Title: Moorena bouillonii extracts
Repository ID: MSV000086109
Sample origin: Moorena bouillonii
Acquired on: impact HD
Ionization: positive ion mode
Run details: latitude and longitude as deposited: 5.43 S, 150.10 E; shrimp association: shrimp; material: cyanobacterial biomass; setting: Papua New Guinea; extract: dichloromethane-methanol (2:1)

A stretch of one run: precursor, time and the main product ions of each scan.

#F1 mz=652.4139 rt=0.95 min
```
<239.075, 15>
<271.099, 13>
<352.163, 17>
<366.179, 15>
<398.206, 6>
<479.267, 19>
<480.277, 9>
<620.384, 10>
<621.387, 5>
<652.414, 100>
```

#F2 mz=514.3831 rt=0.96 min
```
<86.065, 61>
<100.083, 37>
<142.098, 33>
<200.146, 100>
<201.151, 17>
<214.163, 20>
<228.143, 63>
<229.144, 12>
<242.159, 20>
<287.219, 5>
```

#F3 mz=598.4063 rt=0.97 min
```
<84.997, 64>
<100.082, 34>
<142.098, 35>
<171.080, 83>
<199.077, 100>
<298.189, 15>
<312.168, 77>
<313.173, 19>
<326.186, 68>
<327.188, 16>
```

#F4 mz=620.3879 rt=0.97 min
```
<393.963, 22>
<413.971, 11>
<415.966, 13>
<455.983, 19>
<475.990, 21>
<477.985, 38>
<540.004, 100>
<541.006, 12>
<558.015, 32>
<620.389, 11>
```

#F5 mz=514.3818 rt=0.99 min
```
<86.065, 25>
<100.083, 100>
<142.099, 42>
<200.145, 49>
<214.162, 83>
<215.165, 12>
<228.143, 45>
<229.145, 8>
<242.159, 80>
<243.164, 15>
```

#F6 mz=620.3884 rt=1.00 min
```
<331.944, 11>
<393.963, 21>
<413.971, 13>
<415.966, 14>
<455.982, 19>
<475.990, 23>
<477.985, 38>
<540.004, 100>
<541.006, 11>
<558.015, 33>
```

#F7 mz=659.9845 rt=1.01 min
```
<565.242, 23>
<566.250, 10>
<584.259, 8>
<585.260, 8>
<593.238, 13>
<594.241, 7>
<639.284, 25>
<640.284, 13>
<657.292, 100>
<658.294, 52>
```

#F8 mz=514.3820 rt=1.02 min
```
<86.066, 23>
<100.083, 100>
<101.087, 15>
<142.098, 27>
<200.148, 31>
<214.163, 89>
<215.168, 16>
<228.143, 46>
<242.159, 73>
<243.165, 13>
```

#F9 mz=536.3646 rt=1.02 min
```
<142.100, 12>
<154.062, 23>
<155.045, 48>
<250.126, 12>
<264.143, 36>
<282.153, 34>
<395.243, 32>
<406.211, 14>
<422.295, 13>
<536.365, 100>
```

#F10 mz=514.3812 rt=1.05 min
```
<86.065, 9>
<100.083, 100>
<101.087, 12>
<142.099, 18>
<200.147, 7>
<214.163, 92>
<215.166, 17>
<228.142, 8>
<242.159, 74>
<243.160, 9>
```

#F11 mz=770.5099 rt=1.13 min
```
<193.150, 16>
<239.160, 22>
<363.253, 47>
<364.258, 15>
<542.353, 36>
<619.404, 19>
<752.500, 100>
<753.500, 40>
<754.500, 22>
<770.507, 97>
```

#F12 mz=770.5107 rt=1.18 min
```
<193.151, 24>
<239.159, 20>
<257.135, 25>
<363.256, 43>
<542.358, 29>
<619.407, 21>
<752.500, 100>
<753.499, 52>
<754.502, 22>
<770.510, 79>
```
